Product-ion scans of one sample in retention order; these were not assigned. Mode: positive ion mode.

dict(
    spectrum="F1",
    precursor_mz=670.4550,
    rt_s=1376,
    peaks=[(336.2234, 15), (335.2218, 73), (320.2321, 18), (319.2256, 100), (317.2120, 20), (303.2310, 10), (302.2185, 11), (301.2165, 73), (290.2165, 10), (289.2148, 64)]
)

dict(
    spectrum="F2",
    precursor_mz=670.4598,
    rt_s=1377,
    peaks=[(336.2229, 21), (335.2191, 67), (320.2336, 27), (319.2265, 76), (317.2117, 19), (302.2208, 18), (301.2132, 100), (290.2141, 10), (289.2141, 56), (283.2020, 10)]
)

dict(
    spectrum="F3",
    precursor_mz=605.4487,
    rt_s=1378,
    peaks=[(590.3316, 5), (391.9552, 5), (304.2348, 21), (303.2292, 100), (285.2192, 9), (218.9269, 5), (207.1482, 5), (195.1571, 8), (147.1097, 6), (133.0994, 33)]
)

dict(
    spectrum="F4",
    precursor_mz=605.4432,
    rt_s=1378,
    peaks=[(304.2390, 23), (303.2299, 100), (285.2224, 6), (227.2327, 5), (227.1233, 4), (209.1476, 8), (195.1453, 5), (147.1106, 6), (133.0992, 40), (77.0331, 5)]
)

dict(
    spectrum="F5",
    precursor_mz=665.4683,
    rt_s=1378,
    peaks=[(589.4430, 6), (304.2386, 18), (303.2308, 100), (301.2852, 5), (285.2396, 7), (285.2044, 7), (271.1926, 6), (134.1011, 7), (133.1014, 15), (109.1280, 6)]
)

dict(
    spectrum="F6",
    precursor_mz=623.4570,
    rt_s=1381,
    peaks=[(321.2475, 12), (317.2053, 6), (305.2325, 7), (304.2308, 29), (303.2309, 100), (287.2553, 5), (285.2156, 10), (273.2304, 10), (203.1682, 5), (133.1004, 12)]
)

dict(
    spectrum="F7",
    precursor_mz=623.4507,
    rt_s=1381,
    peaks=[(605.4771, 3), (304.2343, 11), (303.2305, 100), (290.2492, 3), (285.2202, 7), (273.2185, 5), (255.2074, 3), (245.1828, 3), (133.0997, 15), (93.0682, 4)]
)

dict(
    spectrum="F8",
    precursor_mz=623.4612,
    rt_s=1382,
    peaks=[(403.2338, 3), (321.2371, 3), (305.2376, 5), (304.2298, 34), (303.2323, 100), (285.2248, 12), (273.2281, 4), (229.2264, 3), (203.1789, 3), (133.1000, 21)]
)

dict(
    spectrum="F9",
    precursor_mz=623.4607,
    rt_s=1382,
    peaks=[(305.2317, 3), (304.2391, 18), (303.2312, 100), (291.2389, 2), (285.2247, 8), (273.2183, 4), (207.1379, 3), (133.1026, 15)]
)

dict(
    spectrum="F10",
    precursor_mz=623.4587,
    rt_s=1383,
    peaks=[(605.4623, 2), (305.2375, 3), (304.2354, 22), (303.2313, 100), (285.2177, 5), (273.2206, 3), (195.1303, 3), (133.1003, 19)]
)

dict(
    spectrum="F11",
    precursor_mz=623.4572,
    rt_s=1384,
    peaks=[(304.2349, 21), (303.2315, 100), (285.2227, 4), (207.1380, 2), (133.1019, 13)]
)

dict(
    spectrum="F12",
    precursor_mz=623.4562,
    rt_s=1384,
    peaks=[(305.2400, 3), (304.2345, 25), (303.2312, 100), (285.2197, 4), (207.1366, 3), (134.1065, 2), (133.1011, 15)]
)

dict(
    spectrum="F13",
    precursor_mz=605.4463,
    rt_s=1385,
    peaks=[(305.2383, 2), (304.2327, 25), (303.2309, 100), (285.2164, 5), (267.2130, 5), (207.1362, 8), (195.1330, 4), (187.1469, 5), (134.1055, 3), (133.1023, 24)]
)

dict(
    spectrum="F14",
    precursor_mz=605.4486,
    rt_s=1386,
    peaks=[(304.2379, 24), (303.2310, 100), (286.2241, 3), (285.2229, 4), (207.1368, 2), (147.1163, 3), (134.1013, 2), (133.1027, 25), (107.0813, 2), (95.0851, 4)]
)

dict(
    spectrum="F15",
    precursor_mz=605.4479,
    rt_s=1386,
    peaks=[(305.2699, 3), (304.2353, 23), (303.2317, 100), (285.2173, 10), (207.1315, 7), (195.1338, 4), (133.1007, 33), (107.0805, 3), (95.0880, 3), (93.0695, 3)]
)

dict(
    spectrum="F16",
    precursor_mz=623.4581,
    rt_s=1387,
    peaks=[(305.2403, 2), (304.2349, 18), (303.2308, 100), (285.2227, 3), (133.1018, 14)]
)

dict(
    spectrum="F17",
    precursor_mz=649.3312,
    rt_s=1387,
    peaks=[(647.3965, 5), (346.1011, 22), (345.0992, 100), (333.2036, 5), (331.2097, 7), (305.2486, 5), (287.2307, 8), (285.2253, 5), (269.2186, 9), (229.2166, 6)]
)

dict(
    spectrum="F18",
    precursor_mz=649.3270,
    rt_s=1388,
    peaks=[(347.1019, 5), (346.0978, 19), (345.0998, 100), (287.2392, 5), (285.2179, 6), (270.1773, 4), (253.1975, 4), (251.1602, 4), (131.0808, 5), (109.1184, 3)]
)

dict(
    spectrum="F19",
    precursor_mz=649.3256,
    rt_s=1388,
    peaks=[(346.0981, 14), (345.0964, 100), (341.2467, 4), (303.2302, 4), (288.2659, 4), (287.2411, 8), (276.2380, 5), (161.0347, 3), (145.1024, 4), (133.1040, 4)]
)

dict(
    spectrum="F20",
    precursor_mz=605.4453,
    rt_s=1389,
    peaks=[(559.4508, 4), (304.2325, 17), (303.2308, 100), (301.2121, 5), (257.2272, 4), (207.1341, 5), (195.1371, 5), (147.1150, 5), (133.1003, 34), (95.0830, 4)]
)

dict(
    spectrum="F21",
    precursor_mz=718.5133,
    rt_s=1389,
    peaks=[(607.4705, 6), (606.4620, 27), (605.5805, 9), (605.4537, 48), (588.4334, 10), (587.4614, 7), (304.2316, 21), (303.2324, 100), (285.2212, 7), (133.1027, 19)]
)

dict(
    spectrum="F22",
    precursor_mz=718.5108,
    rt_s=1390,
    peaks=[(718.5192, 7), (623.4648, 5), (607.4337, 5), (606.4573, 19), (605.4521, 41), (588.4437, 5), (304.2353, 19), (303.2305, 100), (285.2284, 6), (133.1000, 10)]
)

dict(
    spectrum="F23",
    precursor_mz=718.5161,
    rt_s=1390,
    peaks=[(607.4679, 5), (606.4469, 30), (605.4489, 49), (587.4380, 9), (559.4608, 5), (321.2357, 7), (304.2343, 23), (303.2338, 100), (285.2181, 8), (133.1007, 19)]
)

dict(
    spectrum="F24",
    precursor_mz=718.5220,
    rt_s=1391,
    peaks=[(718.5159, 7), (607.4787, 6), (606.4595, 23), (605.4550, 46), (587.4486, 6), (363.2632, 8), (304.2359, 26), (303.2320, 100), (285.2220, 8), (133.0991, 20)]
)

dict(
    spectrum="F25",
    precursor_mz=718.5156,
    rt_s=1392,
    peaks=[(718.5079, 9), (607.5018, 9), (606.4619, 24), (605.5343, 19), (605.4549, 42), (319.2229, 6), (304.2418, 23), (303.2319, 100), (285.2174, 8), (133.1011, 15)]
)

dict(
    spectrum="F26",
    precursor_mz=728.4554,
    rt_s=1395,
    peaks=[(411.3572, 5), (377.2365, 6), (347.2025, 5), (331.1888, 22), (314.1836, 25), (313.1775, 100), (304.2220, 5), (303.2328, 11), (301.2380, 7), (295.1716, 9)]
)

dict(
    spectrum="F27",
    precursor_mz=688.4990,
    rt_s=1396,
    peaks=[(637.5096, 6), (576.4388, 9), (304.2364, 11), (303.2362, 32), (287.2652, 6), (274.2202, 20), (273.2194, 100), (255.2118, 9), (134.1077, 8), (133.1003, 12)]
)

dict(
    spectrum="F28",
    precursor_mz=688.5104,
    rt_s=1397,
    peaks=[(576.5720, 7), (575.4368, 10), (304.2328, 14), (303.2801, 9), (303.2278, 35), (274.2253, 15), (273.2190, 100), (255.2094, 13), (133.1018, 7), (83.1049, 7)]
)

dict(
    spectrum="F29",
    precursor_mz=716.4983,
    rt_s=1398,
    peaks=[(345.2447, 20), (321.2311, 9), (320.2276, 19), (319.2238, 77), (304.2291, 11), (303.2322, 42), (302.2165, 20), (301.2134, 100), (285.2214, 23), (133.1053, 11)]
)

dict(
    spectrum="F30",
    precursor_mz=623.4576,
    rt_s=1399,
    peaks=[(606.4572, 20), (605.4479, 67), (577.4493, 16), (560.4548, 47), (559.4544, 100), (548.4469, 16), (547.4593, 26), (304.2337, 21), (303.2330, 63), (133.1021, 28)]
)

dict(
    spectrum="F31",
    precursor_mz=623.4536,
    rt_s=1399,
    peaks=[(606.4547, 41), (605.4565, 47), (577.4645, 23), (560.4488, 37), (559.4526, 100), (547.4567, 30), (304.2265, 22), (303.2290, 54), (285.2222, 26), (133.1029, 19)]
)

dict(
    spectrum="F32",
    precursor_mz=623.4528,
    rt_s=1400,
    peaks=[(606.4710, 29), (605.4574, 55), (577.4559, 24), (561.4620, 19), (560.4507, 54), (559.4492, 100), (547.4457, 33), (303.2346, 57), (275.2328, 19), (133.0968, 26)]
)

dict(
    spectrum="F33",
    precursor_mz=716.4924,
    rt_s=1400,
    peaks=[(363.2529, 10), (345.2501, 12), (320.2317, 33), (319.2299, 99), (303.2308, 39), (302.2155, 17), (301.2139, 100), (285.2169, 11), (283.2079, 23), (133.0990, 9)]
)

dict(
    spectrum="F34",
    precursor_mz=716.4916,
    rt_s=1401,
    peaks=[(363.2389, 6), (321.2341, 5), (320.2318, 23), (319.2269, 100), (303.2266, 30), (302.2222, 26), (301.3118, 6), (301.2148, 70), (285.2265, 11), (283.2008, 6)]
)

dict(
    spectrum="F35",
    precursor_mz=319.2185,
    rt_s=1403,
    peaks=[(301.2157, 92), (273.2217, 100), (199.1497, 46), (177.1274, 42), (159.1163, 52), (145.1016, 43), (133.1032, 61), (121.1018, 38), (105.0699, 37), (95.0861, 48)]
)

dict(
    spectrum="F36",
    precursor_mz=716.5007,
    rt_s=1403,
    peaks=[(345.2480, 8), (321.2379, 3), (320.2274, 28), (319.2249, 100), (303.2294, 17), (302.2189, 20), (301.2153, 87), (285.2173, 4), (283.2003, 5), (133.1026, 5)]
)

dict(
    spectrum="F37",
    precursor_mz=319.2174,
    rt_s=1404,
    peaks=[(301.2160, 100), (273.2203, 97), (177.1286, 41), (161.1327, 39), (159.1178, 55), (145.1023, 36), (133.1026, 77), (105.0695, 40), (93.0699, 34), (81.0703, 36)]
)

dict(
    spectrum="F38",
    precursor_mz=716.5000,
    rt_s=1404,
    peaks=[(345.2425, 5), (321.2352, 4), (320.2288, 26), (319.2261, 100), (303.2316, 13), (302.2220, 16), (301.2169, 73), (285.2267, 5), (283.2092, 5), (133.1013, 4)]
)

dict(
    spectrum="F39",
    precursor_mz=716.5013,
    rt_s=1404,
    peaks=[(363.2492, 5), (345.2405, 6), (321.2321, 4), (320.2291, 17), (319.2261, 100), (303.2300, 14), (302.2189, 12), (301.2157, 58), (285.2205, 7), (283.2022, 11)]
)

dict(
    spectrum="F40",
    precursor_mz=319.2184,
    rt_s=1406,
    peaks=[(301.2156, 100), (283.2057, 41), (273.2205, 79), (255.2136, 37), (161.1295, 36), (159.1171, 60), (145.1019, 46), (133.1013, 75), (131.0843, 40), (107.0863, 36)]
)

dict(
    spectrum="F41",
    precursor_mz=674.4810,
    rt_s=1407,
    peaks=[(561.4194, 8), (345.2535, 6), (321.2428, 13), (320.2270, 25), (319.2243, 100), (303.2290, 17), (302.2133, 8), (301.2137, 60), (284.2029, 6), (135.1364, 7)]
)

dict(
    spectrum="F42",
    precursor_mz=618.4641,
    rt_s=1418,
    peaks=[(559.4494, 13), (403.2322, 9), (304.2451, 21), (303.2309, 100), (301.2083, 10), (221.1928, 36), (204.1793, 17), (203.1795, 75), (165.1268, 8), (133.1006, 14)]
)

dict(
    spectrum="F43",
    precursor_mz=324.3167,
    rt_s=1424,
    peaks=[(305.2709, 24), (99.0899, 19), (86.0958, 100), (83.0449, 24)]
)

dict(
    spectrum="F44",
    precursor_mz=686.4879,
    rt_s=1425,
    peaks=[(290.2209, 20), (289.2164, 100), (273.2133, 7), (272.2138, 16), (271.2025, 48), (261.2303, 7), (199.1399, 5), (163.1625, 5), (134.1289, 5), (133.1013, 22)]
)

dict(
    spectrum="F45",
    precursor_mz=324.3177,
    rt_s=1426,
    peaks=[(135.1131, 11), (86.0962, 100)]
)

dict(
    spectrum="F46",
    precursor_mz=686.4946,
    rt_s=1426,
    peaks=[(607.5469, 7), (594.5593, 6), (593.4500, 6), (303.2224, 9), (290.2197, 32), (289.2155, 100), (272.2058, 19), (271.2067, 58), (181.1463, 6), (133.1026, 26)]
)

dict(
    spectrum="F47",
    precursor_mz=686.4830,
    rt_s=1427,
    peaks=[(437.4757, 7), (331.1854, 9), (313.1771, 9), (304.1903, 6), (303.2371, 11), (290.2197, 26), (289.2150, 100), (272.2055, 17), (271.2052, 37), (133.1028, 21)]
)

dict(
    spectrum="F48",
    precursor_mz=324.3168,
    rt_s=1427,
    peaks=[(131.1310, 10), (86.0966, 100)]
)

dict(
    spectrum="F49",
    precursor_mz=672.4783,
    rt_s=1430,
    peaks=[(321.3485, 7), (321.2408, 8), (320.2257, 38), (319.3666, 8), (319.2246, 100), (303.2408, 10), (302.2196, 24), (301.2166, 79), (283.2100, 10), (271.2062, 6)]
)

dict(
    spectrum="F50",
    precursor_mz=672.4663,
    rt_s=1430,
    peaks=[(561.4210, 4), (320.2289, 21), (319.2262, 100), (317.2124, 4), (303.2284, 11), (302.2198, 15), (301.2149, 64), (283.2120, 6), (265.2118, 4), (173.0754, 4)]
)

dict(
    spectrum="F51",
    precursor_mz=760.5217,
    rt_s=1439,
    peaks=[(566.4050, 6), (364.2631, 14), (363.2540, 100), (345.2432, 7), (304.2419, 24), (303.2292, 73), (286.2288, 16), (285.2204, 49), (275.2361, 9), (267.2102, 7)]
)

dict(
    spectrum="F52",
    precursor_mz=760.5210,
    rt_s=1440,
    peaks=[(590.4543, 6), (364.2551, 21), (363.2546, 73), (345.2378, 10), (304.2346, 17), (303.2310, 100), (286.2239, 13), (285.2234, 74), (275.2362, 6), (133.1154, 6)]
)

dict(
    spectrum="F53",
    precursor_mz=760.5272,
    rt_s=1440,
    peaks=[(364.2617, 22), (363.4506, 6), (363.2503, 100), (305.2302, 7), (304.2336, 21), (303.2291, 84), (286.2247, 13), (285.2197, 63), (267.2103, 5), (133.0994, 6)]
)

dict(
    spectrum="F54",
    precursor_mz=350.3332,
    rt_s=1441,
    peaks=[(147.0743, 23), (112.0764, 96), (86.0964, 100), (83.0835, 25), (69.0695, 58)]
)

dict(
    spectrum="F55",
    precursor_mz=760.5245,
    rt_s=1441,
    peaks=[(364.3096, 6), (364.2538, 22), (363.2545, 99), (305.2260, 6), (304.2374, 18), (303.2306, 100), (286.2268, 6), (285.2198, 50), (275.2618, 6), (133.0998, 27)]
)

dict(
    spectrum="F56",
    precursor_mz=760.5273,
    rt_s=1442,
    peaks=[(364.2526, 19), (363.2513, 100), (345.2331, 8), (304.2358, 18), (303.2296, 96), (286.2168, 14), (285.2179, 57), (275.2375, 11), (231.0242, 5), (133.0996, 14)]
)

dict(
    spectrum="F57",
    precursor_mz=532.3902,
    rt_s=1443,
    peaks=[(305.2355, 4), (304.2326, 26), (303.2310, 100), (285.2334, 4), (207.1415, 4), (135.1152, 12), (134.1060, 2), (133.0993, 28), (93.0699, 44), (91.0548, 4)]
)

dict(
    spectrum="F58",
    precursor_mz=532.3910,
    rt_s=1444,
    peaks=[(304.2337, 29), (303.2305, 100), (285.2224, 4), (207.1359, 4), (135.1176, 8), (134.1069, 3), (133.1007, 22), (94.0726, 4), (93.0697, 50), (91.0537, 4)]
)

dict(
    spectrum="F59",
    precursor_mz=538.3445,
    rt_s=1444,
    peaks=[(538.3494, 11), (405.2466, 5), (404.2537, 16), (403.2454, 100), (386.2862, 3), (386.2303, 8), (385.2408, 17), (325.2242, 4), (133.0976, 3)]
)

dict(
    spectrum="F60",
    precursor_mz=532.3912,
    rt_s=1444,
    peaks=[(304.2341, 21), (303.2312, 100), (285.2196, 3), (207.1500, 3), (195.1369, 4), (135.1171, 6), (133.1003, 24), (94.0752, 4), (93.0699, 50), (91.0527, 4)]
)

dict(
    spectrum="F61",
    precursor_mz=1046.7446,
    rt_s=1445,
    peaks=[(534.4047, 3), (533.7022, 2), (533.4005, 38), (532.3978, 81), (398.2867, 4), (363.2461, 6), (304.2384, 17), (303.2308, 100), (135.1196, 3), (93.0702, 4)]
)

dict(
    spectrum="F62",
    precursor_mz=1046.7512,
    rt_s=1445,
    peaks=[(534.4067, 8), (533.5411, 3), (533.3997, 32), (532.3973, 88), (364.2523, 4), (363.2573, 5), (304.2330, 20), (303.2304, 100), (135.1200, 6), (93.0675, 7)]
)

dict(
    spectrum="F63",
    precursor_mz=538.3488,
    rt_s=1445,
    peaks=[(405.2575, 5), (404.2469, 23), (403.4158, 2), (403.2455, 100), (386.2467, 4), (385.2340, 19), (325.2141, 3), (93.0716, 3)]
)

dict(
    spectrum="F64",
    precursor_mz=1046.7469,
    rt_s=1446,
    peaks=[(534.4079, 5), (533.4022, 38), (532.3974, 100), (398.2998, 3), (364.2603, 3), (363.2533, 6), (304.2369, 17), (303.2316, 98), (135.1163, 11), (93.0700, 3)]
)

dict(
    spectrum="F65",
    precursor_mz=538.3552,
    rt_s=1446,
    peaks=[(538.3492, 11), (405.2460, 3), (404.2476, 21), (403.2444, 100), (386.2408, 5), (385.2313, 26), (325.2085, 3), (93.0696, 3)]
)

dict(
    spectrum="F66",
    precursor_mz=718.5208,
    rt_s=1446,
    peaks=[(718.5142, 2), (606.4635, 6), (605.4680, 11), (364.2568, 2), (363.2539, 4), (305.2395, 4), (304.2356, 33), (303.2319, 100), (285.2205, 2), (133.1028, 6)]
)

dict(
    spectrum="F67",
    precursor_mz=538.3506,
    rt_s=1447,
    peaks=[(538.3553, 9), (405.2626, 3), (404.2487, 20), (403.2449, 100), (386.2354, 6), (385.2337, 17), (93.0697, 5)]
)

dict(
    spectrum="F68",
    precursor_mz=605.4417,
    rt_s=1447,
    peaks=[(589.4539, 3), (304.2356, 27), (303.2296, 100), (286.2253, 3), (285.2149, 4), (209.1527, 4), (195.1403, 4), (147.1151, 5), (134.1003, 4), (133.0994, 24)]
)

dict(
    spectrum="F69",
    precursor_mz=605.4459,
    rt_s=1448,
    peaks=[(589.5060, 4), (304.2326, 23), (303.2307, 100), (285.2177, 5), (267.2163, 3), (221.1476, 2), (207.1396, 4), (195.1373, 3), (133.1003, 28), (81.0698, 4)]
)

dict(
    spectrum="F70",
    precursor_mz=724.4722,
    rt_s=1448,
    peaks=[(724.4818, 100), (304.2863, 9), (304.2312, 18), (303.2304, 82), (210.1760, 8), (133.1035, 8)]
)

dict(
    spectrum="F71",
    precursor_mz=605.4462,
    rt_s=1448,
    peaks=[(305.2721, 2), (305.2343, 3), (304.2328, 22), (303.2318, 100), (285.2197, 5), (195.1364, 3), (147.1187, 2), (134.1031, 3), (133.1017, 27)]
)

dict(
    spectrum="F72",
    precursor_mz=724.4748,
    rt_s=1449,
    peaks=[(304.2458, 28), (303.2324, 100)]
)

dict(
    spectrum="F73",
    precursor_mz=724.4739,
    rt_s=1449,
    peaks=[(724.4782, 100), (313.0082, 4), (303.2289, 26)]
)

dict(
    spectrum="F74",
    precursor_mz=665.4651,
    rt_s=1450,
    peaks=[(605.4276, 3), (304.2375, 25), (303.2317, 100), (301.2061, 3), (285.2277, 6), (257.1720, 3), (145.0988, 3), (134.1004, 6), (133.1037, 14), (131.0752, 3)]
)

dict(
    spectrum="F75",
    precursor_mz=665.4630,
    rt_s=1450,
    peaks=[(305.2391, 3), (304.2343, 23), (303.2293, 100), (301.2100, 3), (247.1920, 2), (207.1357, 3), (133.1351, 2), (133.1002, 16)]
)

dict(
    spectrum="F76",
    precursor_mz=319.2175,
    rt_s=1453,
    peaks=[(301.2178, 96), (273.2219, 100), (199.1476, 31), (177.1274, 36), (161.1313, 35), (159.1166, 71), (145.1013, 42), (133.1017, 75), (121.0992, 33), (93.0680, 33)]
)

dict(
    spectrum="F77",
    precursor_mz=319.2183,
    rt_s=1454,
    peaks=[(301.2170, 98), (273.2217, 100), (199.1485, 49), (159.1174, 48), (145.1017, 43), (133.1013, 83), (107.0859, 32), (105.0692, 33), (95.0821, 33), (81.0718, 36)]
)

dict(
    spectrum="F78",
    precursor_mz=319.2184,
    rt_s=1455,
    peaks=[(301.2155, 93), (273.2215, 100), (199.1474, 43), (159.1160, 64), (145.1021, 37), (133.1012, 73), (107.0847, 33), (105.0681, 38), (95.0855, 35), (81.0684, 47)]
)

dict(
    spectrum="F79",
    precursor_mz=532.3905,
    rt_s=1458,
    peaks=[(305.2355, 3), (304.2361, 17), (303.2306, 100), (285.2201, 2), (207.1444, 5), (135.1159, 10), (134.1049, 4), (133.1000, 21), (93.0699, 53), (91.0531, 5)]
)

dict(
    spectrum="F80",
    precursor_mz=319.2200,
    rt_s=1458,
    peaks=[(301.2165, 61), (283.2079, 34), (273.2217, 100), (255.2036, 41), (199.1474, 39), (177.1263, 39), (159.1164, 49), (145.1019, 41), (133.1007, 69), (121.1016, 32)]
)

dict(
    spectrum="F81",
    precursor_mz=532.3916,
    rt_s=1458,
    peaks=[(305.2399, 4), (304.2342, 15), (303.2303, 100), (285.2176, 3), (207.1371, 5), (135.1189, 7), (133.1004, 24), (94.0725, 8), (93.0700, 65), (91.0522, 5)]
)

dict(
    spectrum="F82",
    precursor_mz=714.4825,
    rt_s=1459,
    peaks=[(318.2142, 22), (317.2102, 91), (304.2319, 22), (303.2312, 61), (301.2220, 6), (300.1971, 20), (299.2017, 100), (271.2050, 21), (243.2092, 18), (133.1085, 8)]
)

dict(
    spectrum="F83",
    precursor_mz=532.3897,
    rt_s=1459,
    peaks=[(304.2365, 23), (303.2312, 100), (285.2306, 4), (207.1378, 4), (135.1173, 10), (134.1012, 4), (133.1007, 31), (94.0723, 4), (93.0691, 72), (91.0554, 4)]
)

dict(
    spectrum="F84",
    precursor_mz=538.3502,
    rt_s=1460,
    peaks=[(538.3524, 16), (405.2985, 3), (405.2450, 7), (404.2471, 13), (403.2444, 100), (386.2339, 10), (385.2321, 22), (325.2511, 4), (257.1916, 4), (200.1595, 4)]
)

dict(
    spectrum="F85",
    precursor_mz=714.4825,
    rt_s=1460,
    peaks=[(319.2258, 8), (318.2115, 21), (317.2091, 86), (304.2314, 20), (303.2308, 56), (300.2048, 23), (299.1992, 100), (271.2057, 23), (243.2130, 22), (133.1015, 8)]
)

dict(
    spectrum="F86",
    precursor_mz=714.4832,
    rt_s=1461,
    peaks=[(318.2130, 15), (317.2116, 82), (304.2381, 15), (303.2317, 44), (300.2010, 28), (299.2007, 100), (272.2068, 6), (271.2065, 18), (243.2119, 14), (133.1000, 8)]
)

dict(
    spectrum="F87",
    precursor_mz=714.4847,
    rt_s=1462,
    peaks=[(318.2128, 13), (317.2102, 53), (304.2372, 18), (303.2329, 50), (300.1980, 20), (299.1988, 100), (271.2485, 7), (271.2006, 13), (244.2184, 6), (243.2099, 16)]
)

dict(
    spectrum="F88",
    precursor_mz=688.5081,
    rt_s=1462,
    peaks=[(576.5410, 5), (576.4372, 7), (575.4402, 13), (305.2393, 5), (303.2295, 33), (274.2265, 13), (273.2194, 100), (255.2118, 16), (215.1878, 5), (133.1050, 5)]
)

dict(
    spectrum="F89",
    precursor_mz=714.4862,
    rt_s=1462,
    peaks=[(696.5058, 8), (318.2130, 17), (317.2118, 67), (304.2304, 10), (303.2327, 41), (300.2036, 20), (299.2010, 100), (271.2076, 21), (243.2076, 13), (165.0887, 11)]
)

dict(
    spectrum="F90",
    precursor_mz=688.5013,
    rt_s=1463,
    peaks=[(576.4330, 6), (575.4478, 10), (304.2331, 10), (303.3219, 3), (303.2302, 31), (285.2234, 3), (274.2228, 25), (273.2205, 100), (255.2094, 13), (133.1041, 10)]
)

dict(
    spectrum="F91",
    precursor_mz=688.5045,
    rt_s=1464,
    peaks=[(576.4409, 6), (575.4337, 9), (304.2258, 6), (303.2303, 30), (274.2226, 24), (273.2191, 100), (255.2083, 11), (215.1774, 4), (133.1017, 11), (85.0676, 2)]
)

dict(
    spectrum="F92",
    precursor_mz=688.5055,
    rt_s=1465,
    peaks=[(576.5251, 3), (576.4437, 6), (575.4461, 11), (304.2437, 5), (303.2321, 23), (274.2258, 18), (273.2200, 100), (256.2181, 3), (255.2070, 6), (133.1015, 6)]
)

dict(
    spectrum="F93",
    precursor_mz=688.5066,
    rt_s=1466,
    peaks=[(688.5048, 7), (576.4486, 9), (575.4495, 14), (304.2349, 8), (303.2295, 34), (275.2372, 3), (274.2244, 27), (273.2206, 100), (255.2126, 7), (133.1037, 6)]
)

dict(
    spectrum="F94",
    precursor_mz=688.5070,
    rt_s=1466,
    peaks=[(688.4999, 7), (576.4517, 6), (575.5297, 4), (575.4418, 10), (304.2275, 7), (303.2323, 24), (274.2236, 19), (273.2226, 100), (255.2126, 6), (133.1015, 6)]
)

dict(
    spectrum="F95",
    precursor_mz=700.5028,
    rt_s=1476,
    peaks=[(620.4764, 12), (619.4714, 17), (607.4858, 13), (606.5437, 11), (606.4520, 38), (605.4551, 100), (587.4593, 15), (560.4578, 18), (559.4623, 56), (133.0943, 11)]
)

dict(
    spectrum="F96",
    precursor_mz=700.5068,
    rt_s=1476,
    peaks=[(619.4715, 23), (607.4676, 8), (606.6031, 8), (606.4561, 57), (605.4504, 100), (587.4265, 9), (560.4534, 26), (559.4590, 59), (303.2335, 11), (133.1018, 7)]
)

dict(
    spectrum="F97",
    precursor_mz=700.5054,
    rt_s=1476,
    peaks=[(620.4719, 8), (619.4668, 22), (607.4612, 16), (606.4626, 44), (605.4576, 100), (587.4551, 11), (560.4630, 19), (559.4554, 65), (303.2355, 15), (285.2232, 7)]
)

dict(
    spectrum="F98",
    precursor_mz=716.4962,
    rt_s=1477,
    peaks=[(320.2260, 23), (319.2260, 100), (304.2372, 6), (303.2322, 30), (302.2207, 20), (301.2177, 68), (283.2413, 5), (283.2068, 5), (175.1454, 4), (167.1076, 5)]
)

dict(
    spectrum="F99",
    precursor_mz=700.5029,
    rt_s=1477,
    peaks=[(620.4777, 7), (619.4708, 18), (607.4611, 13), (606.4614, 51), (605.4520, 100), (587.4459, 9), (560.4462, 26), (559.4453, 79), (303.2668, 10), (303.2278, 13)]
)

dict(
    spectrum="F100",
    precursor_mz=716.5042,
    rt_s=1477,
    peaks=[(363.2498, 3), (321.2276, 2), (320.2287, 19), (319.2257, 100), (304.2387, 6), (303.2301, 33), (302.2179, 13), (301.2166, 64), (283.2058, 6), (133.1035, 3)]
)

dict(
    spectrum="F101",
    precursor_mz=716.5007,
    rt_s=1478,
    peaks=[(363.2482, 3), (321.2361, 2), (320.2281, 22), (319.2274, 100), (304.2366, 6), (303.2294, 29), (302.2205, 14), (301.2153, 70), (283.2065, 4), (133.1018, 3)]
)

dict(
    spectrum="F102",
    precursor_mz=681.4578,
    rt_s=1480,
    peaks=[(319.2900, 7), (305.2391, 6), (304.2309, 36), (303.2328, 100), (302.2212, 6), (301.2196, 27), (283.2099, 5), (133.0987, 7), (107.0838, 6)]
)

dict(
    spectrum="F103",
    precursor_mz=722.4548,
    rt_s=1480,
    peaks=[(405.2497, 6), (404.2466, 31), (403.4169, 6), (403.2468, 100), (341.2247, 7), (320.2250, 5), (303.2367, 7)]
)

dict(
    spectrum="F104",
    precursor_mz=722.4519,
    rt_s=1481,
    peaks=[(719.3741, 5), (405.2797, 7), (405.2495, 6), (404.2451, 31), (403.2454, 100), (386.2186, 6), (385.2506, 6), (341.2113, 9), (303.2287, 11), (96.0889, 5)]
)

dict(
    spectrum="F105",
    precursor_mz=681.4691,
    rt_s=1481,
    peaks=[(559.4264, 5), (319.2270, 6), (304.2337, 25), (303.2324, 100), (301.2126, 33), (133.0977, 18)]
)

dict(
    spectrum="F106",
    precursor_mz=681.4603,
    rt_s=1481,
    peaks=[(604.4925, 4), (319.2304, 9), (304.2327, 24), (303.2309, 100), (302.2248, 7), (301.2142, 24), (134.1047, 4), (133.1011, 10)]
)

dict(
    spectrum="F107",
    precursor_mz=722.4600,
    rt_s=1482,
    peaks=[(722.4581, 72), (405.2455, 5), (404.3307, 6), (404.2597, 24), (403.2436, 100), (342.2052, 7), (341.2419, 5), (322.2356, 4), (305.2699, 5), (303.2281, 15)]
)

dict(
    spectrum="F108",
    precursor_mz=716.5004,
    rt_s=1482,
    peaks=[(363.2531, 2), (321.2308, 3), (320.2296, 22), (319.2273, 100), (304.2379, 5), (303.2306, 28), (302.2208, 13), (301.2153, 70), (283.2050, 5)]
)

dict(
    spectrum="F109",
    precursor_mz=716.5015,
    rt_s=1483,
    peaks=[(321.2342, 3), (320.2290, 23), (319.2268, 100), (304.2339, 7), (303.2305, 35), (302.2202, 12), (301.2166, 71), (283.2009, 4), (133.1013, 3)]
)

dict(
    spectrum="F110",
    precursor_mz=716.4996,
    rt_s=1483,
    peaks=[(321.2335, 3), (320.2295, 23), (319.2268, 100), (304.2337, 6), (303.2317, 31), (302.2199, 15), (301.2162, 73), (283.2049, 4)]
)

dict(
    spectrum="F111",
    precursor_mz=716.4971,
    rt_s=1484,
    peaks=[(321.2366, 2), (320.2290, 20), (319.2260, 100), (304.2369, 5), (303.2314, 29), (302.2200, 12), (301.2158, 69), (283.2020, 5), (133.1014, 2)]
)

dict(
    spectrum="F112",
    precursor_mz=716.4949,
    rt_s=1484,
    peaks=[(363.2497, 3), (321.2322, 2), (320.2310, 22), (319.2266, 100), (304.2356, 8), (303.2293, 37), (302.2185, 11), (301.2154, 77), (283.2049, 5)]
)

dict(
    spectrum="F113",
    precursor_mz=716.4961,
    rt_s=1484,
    peaks=[(363.2518, 2), (321.2359, 2), (320.2293, 21), (319.2251, 100), (304.2343, 9), (303.2319, 31), (302.2187, 15), (301.2161, 78), (283.2026, 5), (133.0988, 2)]
)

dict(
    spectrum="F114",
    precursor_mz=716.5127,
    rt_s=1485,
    peaks=[(363.2516, 2), (320.2290, 20), (319.2265, 100), (304.2395, 6), (303.2306, 30), (302.2175, 11), (301.2157, 70), (283.2041, 5)]
)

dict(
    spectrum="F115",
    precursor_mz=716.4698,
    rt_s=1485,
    peaks=[(321.2328, 3), (320.2299, 20), (319.2258, 100), (304.2339, 7), (303.2301, 35), (302.2212, 13), (301.2162, 73), (283.2053, 5), (133.1008, 3)]
)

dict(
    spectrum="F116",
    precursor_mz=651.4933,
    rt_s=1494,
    peaks=[(591.4605, 13), (575.4735, 14), (574.4710, 66), (573.4649, 100), (562.4657, 12), (561.4699, 21), (303.2353, 18), (285.2239, 13), (271.2378, 11), (133.1012, 47)]
)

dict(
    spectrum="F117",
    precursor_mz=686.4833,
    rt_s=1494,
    peaks=[(591.4945, 4), (573.4675, 4), (304.2278, 6), (303.2308, 7), (290.2189, 12), (289.2147, 100), (272.2115, 8), (271.2073, 46), (269.2239, 4), (133.1015, 19)]
)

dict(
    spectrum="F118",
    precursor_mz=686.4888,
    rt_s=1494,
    peaks=[(573.5272, 4), (303.2304, 16), (291.2043, 3), (290.2185, 40), (289.2158, 100), (288.2023, 4), (272.2107, 6), (271.2056, 63), (253.2043, 5), (133.1019, 25)]
)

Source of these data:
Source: Eremophila simulans
Instrument: micrOTOF-Q II
Preparation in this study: Leaf material extracted (weight normalised), 50% acetonitrile extract, LC-MS/MS on micrOTOF-Q II, used for feature-based molecular networking.
Sample: material: leaf extract; setting: eremean; phylogenetic clade: h12
Dataset: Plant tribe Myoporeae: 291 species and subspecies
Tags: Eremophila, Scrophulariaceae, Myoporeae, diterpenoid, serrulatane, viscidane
